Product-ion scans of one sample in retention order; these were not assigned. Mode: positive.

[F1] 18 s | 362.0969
85.0310  19
97.0273  11
115.0421  25
115.0746  8
127.0394  47
143.0042  9
145.0512  57
146.0552  6
147.0562  7
158.9969  8
163.0595  100
164.0622  24
176.0465  7
180.0782  12
181.0690  7
182.0325  10
193.0334  7
193.0577  6
203.0261  6
203.0515  51
209.0486  10
218.0549  18
228.0022  8
230.0653  8
248.0426  8
250.0292  7
261.0277  19
267.0674  7
272.0690  22
274.0750  7
281.0698  51
289.1020  10
321.0471  10
333.0618  6
360.0708  9
362.0970  13

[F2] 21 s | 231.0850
137.0945  81
145.0278  86
176.9426  100
181.0124  62
214.1090  100

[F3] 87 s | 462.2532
89.0606  9
133.0804  9
144.9557  4
147.0451  7
152.0802  5
159.0814  3
177.0217  2
178.1127  4
181.0465  3
212.0743  5
265.1479  6
266.1774  4
278.1008  4
283.1748  100
284.1831  15
294.1405  3
295.0785  4
305.1452  4
331.9988  3
350.9230  3
351.2582  4
352.6591  6
368.9090  3
369.0066  5
424.0050  6
437.9098  5
462.2570  10

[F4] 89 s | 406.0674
83.0481  4
98.9737  3
105.0352  6
117.0419  7
145.0270  15
146.0341  8
177.0565  100
178.0590  12
199.0345  8
207.0695  4
211.0760  4
223.0554  4
233.0193  8
236.0003  5
244.0584  7
250.9901  2
287.0528  5
309.0248  8
314.0887  3
315.0688  3
330.8899  5
333.9677  5
368.0467  3
370.0918  4
391.0600  4

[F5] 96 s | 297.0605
84.0384  5
105.0341  100
123.0435  11
133.1108  5
136.0819  7
167.0759  5
177.0554  8
178.0561  5
229.9990  4
247.0987  3
251.0485  4
279.1649  2
293.0559  7

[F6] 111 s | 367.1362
115.0094  4
137.0955  5
145.0100  5
145.0251  6
147.0424  23
149.0111  6
168.0715  6
175.0319  7
177.0566  7
207.0631  7
218.0757  7
227.0213  11
231.0147  7
257.8843  6
263.1234  37
264.1331  7
266.9916  6
274.0278  7
275.0152  8
276.1065  4
305.1372  12
317.0208  5
334.0533  9
348.1232  8
365.1509  4
367.1400  100

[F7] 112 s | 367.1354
139.0769  7
154.0707  10
163.0341  5
204.1043  8
257.0322  13
263.1284  38
264.1297  17
301.1350  13
305.1319  14
315.1356  7
367.1400  100

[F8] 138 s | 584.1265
177.0567  25
257.0608  44
266.9455  30
289.0646  30
314.0734  27
323.0911  39
327.0607  34
332.0595  28
353.0917  56
354.1011  59
355.0704  32
369.0259  69
373.0366  27
387.0446  100
400.0451  28
405.0502  66
424.0844  38
437.0587  30
437.0882  49
439.0463  41
454.2054  28
455.0972  92
458.0425  55
503.0777  39
508.9005  31
509.6006  37
512.0751  39
515.0338  32
518.1196  45
524.5982  34
531.5859  31
535.7275  27
566.1837  42
581.1690  39
582.3010  31
584.1337  28

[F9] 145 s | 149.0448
133.0141  67
149.0467  100

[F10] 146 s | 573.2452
116.9618  3
145.0703  4
162.0238  5
173.0571  6
175.0154  8
175.0396  6
186.0576  8
187.0330  5
205.0366  4
205.1341  7
207.0687  6
207.1325  5
225.1618  5
229.0637  6
249.1490  4
298.3532  6
313.0558  6
317.0904  5
317.1184  6
330.9690  5
350.7569  3
376.9973  4
386.0659  4
389.8935  6
407.7644  5
411.0267  7
491.8649  4
494.0486  9
526.5023  16
543.5063  5
547.3206  4
557.1582  3
570.3069  18
570.3860  6
571.3124  4
573.2490  100

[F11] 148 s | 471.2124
127.0375  9
145.0569  6
155.1052  4
159.9918  6
160.0757  20
173.0733  6
177.0576  5
184.0972  6
202.0830  7
205.1328  8
208.0398  5
210.9740  5
225.1430  5
233.1091  8
270.9064  4
274.0306  5
289.1285  7
291.1622  5
295.0508  12
298.0533  5
303.0886  10
304.0989  4
325.0763  5
332.7422  4
336.9395  7
387.0365  6
398.0843  6
398.9746  4
399.0457  5
411.0289  7
419.0923  6
431.0869  4
432.8379  4
449.1028  8
456.9932  5
471.2131  100

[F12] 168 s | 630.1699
85.0295  7
129.0517  9
147.0623  3
153.0176  20
171.0279  4
173.9992  3
177.0550  14
185.0423  6
195.0340  4
207.0595  6
208.8653  4
217.0471  4
263.0543  6
303.0316  5
303.0854  100
304.0901  22
305.0891  7
325.0669  12
327.0999  4
331.0977  10
395.0666  6
395.1274  4
431.1329  15
449.1453  34
450.1491  12
465.1398  27
465.7732  4
466.1491  8
476.1155  52
480.3385  4
483.1146  4
508.1251  3
604.5706  4
611.1919  12
612.1959  10
630.1724  22

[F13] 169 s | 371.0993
102.9698  12
109.0269  10
129.0631  8
130.0548  9
134.0387  10
136.1203  11
147.0422  13
153.0158  23
171.0376  8
175.0446  30
177.0510  21
178.0570  12
179.0335  12
180.0343  8
207.0647  100
208.0683  10
218.9886  8
224.0507  12
226.8870  10
241.0182  10
251.0246  8
252.0475  14
259.0328  10
262.9280  8
267.1573  9
271.0476  10
296.0661  24
301.0681  18
303.0846  9
306.8573  13
325.0904  16
330.6599  10
334.0804  21
334.8122  11
353.0699  11
371.0994  42

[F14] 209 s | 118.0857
91.0144  11
112.9516  10
118.0860  100

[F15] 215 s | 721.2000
119.0518  8
147.0435  15
175.0432  20
176.0479  9
177.0503  7
181.0881  6
183.1391  6
207.0665  100
208.0698  23
209.0750  7
217.1239  7
218.0922  5
251.1273  6
289.0296  5
305.0762  7
309.0938  6
316.0708  4
319.0868  5
354.9505  5
365.9559  6
366.9784  4
395.1367  6
460.8148  6
469.5172  6
487.0612  3
487.1964  3
542.8096  6
565.0353  5
576.1826  7
596.3123  10
616.9440  7
646.2658  9

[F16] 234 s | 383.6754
166.1174  10
169.1322  6
212.0046  11
225.0822  11
269.1387  8
275.1992  9
276.0868  8
281.0750  11
322.9142  6
326.1542  9
331.1774  5
339.9780  11
349.2337  18
351.1289  12
354.6644  12
355.0804  6
361.2072  13
368.6694  12
369.1752  8
369.6905  14
372.0808  6
374.6774  50
375.1719  15
375.6809  14
381.1866  12
381.2301  8
383.6716  100

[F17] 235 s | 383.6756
130.0642  8
136.0768  4
136.9866  3
154.0249  6
161.0442  5
168.9584  6
197.9894  8
203.1277  5
212.1004  4
246.0441  4
253.1180  8
273.1273  8
296.0841  4
313.1186  8
321.0876  3
339.1863  5
350.8794  4
360.6686  6
361.1367  6
362.0182  6
369.1028  4
374.6857  11
375.1740  10
375.6640  5
379.1090  5
383.6774  100

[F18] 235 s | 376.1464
130.0642  27
131.0671  11
142.0690  8
182.0786  9
184.0728  15
192.1198  6
212.1031  8
223.9722  7
233.0647  7
254.1234  10
256.9633  4
258.9493  10
268.1244  11
301.0677  7
307.1147  4
311.0985  13
325.1131  11
330.1019  6
347.1507  9
362.1534  4
376.1436  100

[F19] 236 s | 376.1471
81.0363  9
93.0700  10
119.0171  11
130.0613  13
146.0586  8
152.9876  10
169.9230  7
171.0604  8
219.0273  7
225.0296  8
236.9030  7
244.9916  10
258.0200  7
269.0654  4
272.0638  7
280.1021  10
293.1401  7
317.2024  6
331.0305  5
342.0739  11
360.1361  6
361.1561  8
365.1859  9
366.9719  9
376.1469  100

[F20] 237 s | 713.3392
125.0695  9
130.0599  13
159.0883  15
177.0512  11
177.1295  11
228.1151  10
238.1450  8
263.1026  12
279.1442  8
283.2508  8
284.1446  17
303.1170  8
353.1953  9
376.1537  13
378.2250  11
381.1996  9
382.1859  11
383.6758  11
385.0497  9
399.1345  14
403.1909  8
429.2261  10
469.2008  8
469.2551  9
500.2740  16
547.2737  8
579.9083  11
596.2108  8
619.0879  9
632.3403  8
662.6205  11
685.3453  24
686.3546  19
711.2947  8
711.4115  11
713.3476  100

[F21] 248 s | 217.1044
107.0866  11
125.0615  8
145.0415  7
145.0677  26
184.0919  9
193.0817  11
202.0858  10
217.1041  100

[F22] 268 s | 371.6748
143.0350  9
173.0271  11
187.0962  8
196.9464  9
198.9901  6
226.1227  12
246.1462  6
246.9851  6
250.9350  7
263.0758  10
265.0508  10
270.1246  7
273.9646  9
276.0562  4
287.0321  4
292.1317  12
293.1161  11
323.9697  11
331.9557  12
332.9491  5
340.6550  15
349.6640  13
350.1573  19
351.6524  10
353.6700  7
362.6646  5
371.6731  100

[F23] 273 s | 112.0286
84.9959  10
93.0202  48
98.0046  9
99.0219  12
107.0141  15
108.0254  11
112.0275  100

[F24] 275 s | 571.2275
89.0573  1
115.0533  3
117.0698  6
127.0408  2
141.0706  1
145.0477  4
147.1178  2
159.1176  26
177.1270  6
178.1303  2
185.1006  2
213.0890  1
285.1457  2
305.1625  4
306.1483  1
315.0106  2
319.9450  2
323.1742  21
324.1767  2
404.4857  2
436.9123  2
440.9955  2
443.1338  2
449.5107  2
452.0500  2
458.9789  1
477.6686  3
526.5129  4
526.7315  2
527.2209  2
528.2562  3
547.4989  3
553.5579  2
569.3058  3
569.3857  1
571.2278  100

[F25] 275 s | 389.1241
150.0162  6
208.8916  5
248.8708  5
285.0753  8
287.0439  4
298.0459  10
313.0765  4
313.8080  4
314.9939  9
317.0979  8
323.0247  5
331.0647  7
343.0750  5
344.0475  14
353.1001  6
357.0073  7
359.0725  43
359.1264  5
360.0776  7
361.1044  7
371.2249  13
374.0893  6
378.9287  6
385.8755  5
389.1272  100

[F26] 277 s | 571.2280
117.0708  17
127.0362  8
131.0850  7
132.9854  9
143.0878  7
147.0248  8
149.0075  7
159.1133  22
164.9845  6
177.1340  11
185.9472  6
231.1405  7
232.9194  6
240.1045  6
252.8593  5
264.0036  8
298.9369  8
313.8715  8
323.1743  22
324.1790  12
352.8717  9
365.0027  6
373.0688  7
431.7676  6
445.9557  7
479.9344  7
481.0609  7
484.8076  8
522.9889  7
526.5150  17
527.5269  7
547.0162  7
550.9556  6
561.2685  6
566.9950  6
571.2312  100

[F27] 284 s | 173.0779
113.0192  7
131.9345  10
131.9795  6
132.0019  9
145.0780  11
148.9678  8
150.0126  15
154.0557  7
173.0789  100

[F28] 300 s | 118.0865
92.0478  5
118.0867  100

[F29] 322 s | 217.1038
130.9984  13
167.0138  8
170.9733  8
176.9989  16
177.0228  13
195.0151  15
201.1460  6
217.1052  100

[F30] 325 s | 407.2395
115.0480  6
162.0532  8
192.8819  9
199.0656  8
243.1201  10
256.9682  13
262.8988  8
275.1463  9
276.6984  10
309.1555  10
330.2890  14
336.9598  9
340.1562  9
340.8681  9
348.9000  6
362.9049  9
371.1795  8
379.9661  8
383.0372  8
405.2352  13
407.2352  100

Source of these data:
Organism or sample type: Citrus sinensis
Mass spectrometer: maXis 4G
Study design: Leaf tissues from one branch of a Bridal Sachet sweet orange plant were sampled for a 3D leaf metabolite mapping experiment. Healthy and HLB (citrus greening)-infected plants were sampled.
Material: leaf
Extract: ethanol (100%)
Study: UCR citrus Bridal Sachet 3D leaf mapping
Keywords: citrus, orange, HLB, greening, leaf
